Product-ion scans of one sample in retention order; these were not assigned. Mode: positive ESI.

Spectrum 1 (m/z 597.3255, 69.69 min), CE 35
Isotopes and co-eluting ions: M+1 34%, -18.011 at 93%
{"mz": [287.798, 378.721, 395.425, 434.246, 488.735, 506.965, 538.168, 554.178, 580.134, 580.989], "intensity": [21, 16, 17, 24, 16, 21, 18, 37, 100, 52]}

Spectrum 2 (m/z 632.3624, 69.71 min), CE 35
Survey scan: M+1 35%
{"mz": [417.341, 435.396, 579.254, 597.011], "intensity": [18, 93, 100, 8]}

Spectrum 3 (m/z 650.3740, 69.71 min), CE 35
{"mz": [239.144, 271.072, 505.891, 518.983, 579.418, 597.071, 603.887, 620.529, 632.219, 633.346], "intensity": [10, 100, 11, 44, 17, 11, 8, 8, 46, 8]}

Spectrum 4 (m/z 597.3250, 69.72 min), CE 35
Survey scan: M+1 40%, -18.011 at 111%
{"mz": [270.186, 411.390, 433.188, 434.280, 466.546, 519.829, 524.286, 562.305, 580.327, 581.244], "intensity": [26, 20, 32, 78, 26, 53, 23, 29, 100, 50]}

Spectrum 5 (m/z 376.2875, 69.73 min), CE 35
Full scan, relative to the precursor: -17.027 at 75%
{"mz": [179.938, 226.843, 243.002, 281.316, 313.227, 316.281, 334.751, 346.686, 358.208, 359.161], "intensity": [11, 12, 13, 11, 25, 13, 11, 14, 45, 100]}

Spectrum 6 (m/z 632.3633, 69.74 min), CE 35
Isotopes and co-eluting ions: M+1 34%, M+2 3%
{"mz": [417.325, 435.251, 579.278, 596.942], "intensity": [17, 100, 87, 7]}

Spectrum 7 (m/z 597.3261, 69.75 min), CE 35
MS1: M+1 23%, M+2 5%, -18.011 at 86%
{"mz": [311.255, 393.426, 433.199, 435.404, 459.102, 463.370, 553.212, 561.226, 579.197, 580.258], "intensity": [15, 12, 46, 13, 13, 24, 38, 21, 100, 13]}

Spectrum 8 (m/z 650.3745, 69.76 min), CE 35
{"mz": [185.125, 271.032, 272.135, 324.297, 476.406, 499.048, 519.324, 579.159, 631.780, 632.574], "intensity": [12, 97, 23, 10, 10, 18, 19, 17, 100, 67]}

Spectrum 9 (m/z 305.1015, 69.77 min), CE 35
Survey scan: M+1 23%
{"mz": [203.003], "intensity": [100]}

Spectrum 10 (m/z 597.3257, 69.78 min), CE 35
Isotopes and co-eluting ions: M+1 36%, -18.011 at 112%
{"mz": [227.061, 267.233, 313.321, 367.341, 433.250, 435.119, 485.467, 553.216, 579.282, 580.214], "intensity": [14, 14, 12, 18, 49, 13, 17, 45, 100, 27]}

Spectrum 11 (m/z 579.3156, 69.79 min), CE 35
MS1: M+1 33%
{"mz": [241.191, 267.212, 269.217, 311.220, 339.278, 367.196, 395.213, 435.395, 543.368, 561.265], "intensity": [21, 22, 22, 24, 29, 50, 59, 49, 51, 100]}

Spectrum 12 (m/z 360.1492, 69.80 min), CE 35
{"mz": [315.336, 341.331, 342.269, 343.115], "intensity": [7, 100, 26, 5]}

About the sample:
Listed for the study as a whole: Petroselinum crispum, blank sample
MS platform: LTQ-FT (Thermo Fisher Scientific)
Sample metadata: organism: Petroselinum crispum; tissue: shoot; cultivar: Paramount; treatment: greenhouse grown, 15N labeled
Data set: LC-MS analysis of parsley
Accession: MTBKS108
